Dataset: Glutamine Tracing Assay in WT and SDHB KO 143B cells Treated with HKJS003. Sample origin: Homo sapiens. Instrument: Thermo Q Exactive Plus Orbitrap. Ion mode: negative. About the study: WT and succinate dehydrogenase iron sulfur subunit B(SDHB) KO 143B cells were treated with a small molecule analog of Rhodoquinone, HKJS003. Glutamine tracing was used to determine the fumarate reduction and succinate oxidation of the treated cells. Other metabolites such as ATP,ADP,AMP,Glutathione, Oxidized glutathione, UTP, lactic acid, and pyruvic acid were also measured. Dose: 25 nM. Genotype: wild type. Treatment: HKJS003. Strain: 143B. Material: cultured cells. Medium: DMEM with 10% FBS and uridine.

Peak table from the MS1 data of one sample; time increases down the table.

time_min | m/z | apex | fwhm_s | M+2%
2.17 | 524.300 | 8.4e4 | 10 | 15
2.17 | 735.531 | 5.8e4 | 10 | -
2.17 | 599.322 | 2.0e5 | 10 | 12
2.17 | 522.285 | 1.3e5 | 9 | 17
2.17 | 464.315 | 8.8e4 | 10 | -
2.17 | 614.456 | 5.1e4 | 13 | -
2.19 | 616.472 | 2.0e5 | 16 | -
2.19 | 597.306 | 1.9e5 | 9 | -
2.19 | 253.145 | 7.4e4 | 10 | -
2.19 | 744.555 | 6.5e4 | 17 | -
2.19 | 188.111 | 6.1e4 | 6 | -
2.20 | 236.078 | 9.9e4 | 7 | -
2.20 | 329.191 | 7.5e4 | 7 | -
2.22 | 120.019 | 3.0e5 | 26 | -
2.22 | 76.987 | 2.9e5 | 9 | -
2.22 | 135.067 | 2.6e5 | 20 | -
2.22 | 188.057 | 2.6e5 | 20 | -
2.22 | 155.036 | 2.5e5 | 20 | -
2.22 | 100.998 | 2.4e5 | 9 | -
2.22 | 140.046 | 2.1e5 | 17 | -
2.22 | 205.073 | 1.9e5 | 9 | -
2.22 | 239.105 | 1.9e5 | 4 | -
2.22 | 135.019 | 1.8e5 | 27 | -
2.22 | 151.062 | 1.8e5 | 32 | -
2.22 | 115.014 | 1.8e5 | 17 | -
2.22 | 97.003 | 1.8e5 | 9 | -
2.22 | 104.024 | 1.7e5 | 17 | -
2.22 | 137.046 | 1.6e5 | 17 | -
2.22 | 226.073 | 1.4e5 | 3 | -
2.22 | 223.074 | 1.3e5 | 4 | -
2.22 | 252.100 | 1.2e5 | 4 | -
2.22 | 116.034 | 1.2e5 | 19 | -
2.22 | 227.105 | 1.2e5 | 4 | -
2.22 | 74.005 | 1.2e5 | 6 | -
2.22 | 141.030 | 1.2e5 | 19 | -
2.22 | 201.089 | 1.2e5 | 9 | -
2.22 | 149.054 | 1.1e5 | 4 | -
2.22 | 190.062 | 1.1e5 | 10 | -
2.22 | 146.046 | 1.1e5 | 9 | -
2.22 | 73.016 | 1.0e5 | 10 | -
2.22 | 226.110 | 9.7e4 | 4 | -
2.22 | 244.084 | 9.4e4 | 4 | -
2.22 | 253.085 | 9.3e4 | 4 | -
2.22 | 72.992 | 9.1e4 | 22 | -
2.22 | 246.100 | 8.5e4 | 4 | -
2.22 | 139.014 | 8.4e4 | 10 | -
2.22 | 137.071 | 8.3e4 | 7 | -
2.22 | 124.014 | 8.3e4 | 7 | -
2.22 | 282.111 | 8.2e4 | 4 | -
2.22 | 240.101 | 7.8e4 | 4 | -
2.22 | 270.111 | 7.1e4 | 3 | -
2.22 | 258.100 | 7.1e4 | 4 | -
2.22 | 113.060 | 7.1e4 | 144 | -
2.22 | 168.041 | 7.1e4 | 10 | -
2.22 | 265.121 | 7.0e4 | 4 | -
2.22 | 278.116 | 7.0e4 | 4 | -
2.22 | 231.100 | 6.4e4 | 4 | -
2.22 | 227.068 | 5.9e4 | 4 | -
2.22 | 231.089 | 5.8e4 | 4 | -
2.22 | 242.068 | 5.7e4 | 3 | -
2.22 | 178.903 | 5.5e4 | 7 | -
2.22 | 241.121 | 5.4e4 | 4 | -
2.22 | 250.085 | 5.2e4 | 4 | -
2.22 | 478.295 | 1.4e5 | 10 | -
2.24 | 165.040 | 3.2e5 | 12 | -
2.24 | 480.310 | 1.4e5 | 9 | 11
2.24 | 568.363 | 9.2e4 | 13 | -
2.24 | 436.284 | 7.9e4 | 10 | -
2.24 | 180.989 | 7.3e4 | 138 | -
2.24 | 452.279 | 6.7e4 | 10 | -
2.25 | 584.358 | 2.9e5 | 9 | 12
2.25 | 433.017 | 9.4e4 | 9 | -
2.27 | 396.087 | 2.8e5 | 6 | -
2.27 | 667.192 | 1.8e5 | 6 | -
2.27 | 117.033 | 1.7e5 | 7 | -
2.27 | 570.378 | 9.4e4 | 10 | 12
2.27 | 355.074 | 7.7e4 | 7 | -
2.27 | 417.074 | 6.6e4 | 9 | -
2.27 | 114.037 | 6.5e4 | 7 | -
2.27 | 834.623 | 6.2e4 | 14 | -
2.27 | 418.069 | 1.3e5 | 7 | -
2.27 | 437.268 | 8.5e4 | 10 | 18
2.27 | 566.347 | 5.3e4 | 12 | -
2.29 | 435.252 | 1.4e5 | 9 | -
2.29 | 277.018 | 9.1e4 | 6 | -
2.29 | 540.332 | 8.9e4 | 12 | -
2.29 | 169.086 | 6.5e4 | 133 | -
2.29 | 130.094 | 6.3e4 | 10 | -
2.29 | 159.102 | 5.8e4 | 16 | -
2.29 | 409.237 | 1.7e5 | 10 | 13
2.31 | 542.347 | 2.2e5 | 10 | 11
2.31 | 554.311 | 6.3e4 | 10 | -
2.32 | 395.257 | 6.4e4 | 10 | -
2.34 | 115.014 | 1.5e5 | 6 | -
2.34 | 117.020 | 1.5e5 | 9 | -
2.34 | 104.024 | 1.4e5 | 12 | -
2.34 | 187.006 | 1.4e5 | 7 | -
2.34 | 307.113 | 1.3e5 | 7 | -
2.34 | 137.046 | 1.2e5 | 6 | -
2.34 | 100.998 | 1.2e5 | 6 | -
2.34 | 79.029 | 1.0e5 | 13 | -
2.34 | 185.046 | 8.8e4 | 41 | -
2.34 | 94.040 | 7.7e4 | 10 | -
2.34 | 172.051 | 7.6e4 | 42 | -
2.34 | 137.071 | 6.7e4 | 23 | -
2.34 | 170.046 | 6.6e4 | 9 | -
2.34 | 123.030 | 6.5e4 | 6 | -
2.34 | 135.038 | 6.0e4 | 9 | -
2.34 | 217.073 | 6.0e4 | 9 | -
2.34 | 113.023 | 5.8e4 | 48 | -
2.34 | 112.003 | 5.6e4 | 9 | -
2.34 | 160.070 | 5.6e4 | 7 | -
2.34 | 119.048 | 5.1e4 | 7 | -
2.34 | 289.088 | 9.5e4 | 13 | -
2.36 | 173.118 | 7.4e4 | 130 | -
2.37 | 528.295 | 5.3e4 | 9 | -
2.39 | 242.176 | 1.5e5 | 7 | -
2.39 | 106.044 | 5.3e4 | 10 | -
2.44 | 332.676 | 5.9e4 | 10 | -
2.46 | 207.012 | 2.8e5 | 7 | -
2.46 | 255.114 | 8.7e4 | 6 | -
2.51 | 526.166 | 2.8e5 | 4 | -
2.51 | 213.963 | 1.7e5 | 10 | -
2.51 | 203.105 | 1.5e5 | 6 | -
2.51 | 97.028 | 5.5e4 | 12 | -
2.51 | 149.060 | 5.4e4 | 9 | -
2.51 | 325.168 | 5.3e4 | 20 | -
2.51 | 116.079 | 5.1e4 | 17 | -
2.53 | 180.033 | 1.1e5 | 16 | -
2.53 | 153.091 | 6.6e4 | 138 | -
2.53 | 114.933 | 5.2e4 | 9 | -
2.56 | 143.915 | 6.7e4 | 36 | -
2.56 | 94.992 | 6.1e4 | 39 | -
2.58 | 117.020 | 1.6e5 | 6 | -
2.58 | 115.029 | 1.0e5 | 12 | -
2.58 | 227.105 | 9.1e4 | 3 | -
2.58 | 144.019 | 7.6e4 | 12 | -
2.58 | 196.010 | 7.0e4 | 13 | -
2.58 | 121.059 | 5.5e4 | 13 | -
2.58 | 96.044 | 5.5e4 | 47 | -
2.61 | 117.928 | 1.3e5 | 125 | -
2.61 | 172.070 | 9.0e4 | 26 | -
2.61 | 132.039 | 8.8e4 | 25 | -
2.61 | 199.133 | 7.9e4 | 141 | -
2.61 | 72.992 | 7.9e4 | 7 | -
2.61 | 197.083 | 7.7e4 | 42 | -
2.61 | 180.077 | 7.7e4 | 26 | -
2.61 | 92.032 | 6.5e4 | 38 | -
2.61 | 155.071 | 6.3e4 | 133 | -
2.61 | 199.098 | 6.2e4 | 15 | -
2.61 | 149.082 | 6.1e4 | 26 | -
2.61 | 151.070 | 5.9e4 | 22 | -
2.61 | 190.062 | 5.4e4 | 7 | -
2.63 | 104.024 | 9.0e4 | 6 | -
2.63 | 255.100 | 8.9e4 | 18 | -
2.63 | 100.998 | 6.5e4 | 6 | -
2.63 | 244.084 | 6.3e4 | 6 | -
2.65 | 123.044 | 1.0e5 | 130 | -
2.65 | 134.006 | 5.4e4 | 15 | -
2.68 | 131.070 | 8.0e4 | 82 | -
2.73 | 192.066 | 2.2e5 | 28 | -
2.73 | 103.034 | 8.6e4 | 64 | -
2.73 | 144.110 | 8.5e4 | 149 | -
2.78 | 158.054 | 8.5e4 | 28 | -
2.78 | 170.046 | 7.6e4 | 20 | -
2.78 | 100.998 | 6.5e4 | 6 | -
2.78 | 135.038 | 6.4e4 | 26 | -
2.78 | 200.173 | 6.2e4 | 120 | -
2.78 | 159.102 | 6.1e4 | 107 | -
2.78 | 212.057 | 6.1e4 | 18 | -
2.78 | 73.016 | 5.5e4 | 12 | -
2.78 | 180.041 | 5.5e4 | 6 | -
2.80 | 117.020 | 1.5e5 | 9 | -
2.80 | 118.004 | 7.5e4 | 18 | -
2.80 | 218.068 | 7.2e4 | 22 | -
2.80 | 106.044 | 5.8e4 | 6 | -
2.80 | 151.039 | 5.6e4 | 41 | -
2.80 | 106.048 | 5.3e4 | 18 | -
2.80 | 371.060 | 7.9e4 | 15 | -
2.82 | 108.032 | 6.3e4 | 25 | -
2.85 | 220.065 | 1.0e5 | 20 | -
2.85 | 130.094 | 7.5e4 | 115 | -
2.85 | 140.071 | 6.4e4 | 18 | -
2.87 | 164.046 | 2.7e5 | 26 | -
2.87 | 228.089 | 2.0e5 | 6 | -
2.87 | 117.019 | 1.9e5 | 4 | -
2.87 | 155.036 | 1.7e5 | 26 | -
2.87 | 94.003 | 1.6e5 | 16 | -
2.87 | 243.100 | 1.3e5 | 6 | -
2.87 | 241.084 | 1.3e5 | 13 | -
2.87 | 193.073 | 1.1e5 | 13 | -
2.87 | 226.073 | 1.0e5 | 6 | -
2.87 | 242.105 | 1.0e5 | 19 | -
2.87 | 143.036 | 9.5e4 | 26 | -
2.87 | 117.045 | 8.9e4 | 12 | -
2.87 | 122.071 | 8.8e4 | 16 | -
2.87 | 217.073 | 8.5e4 | 22 | -
2.87 | 131.043 | 8.3e4 | 25 | -
2.87 | 149.054 | 8.3e4 | 28 | -
2.87 | 149.035 | 8.3e4 | 42 | -
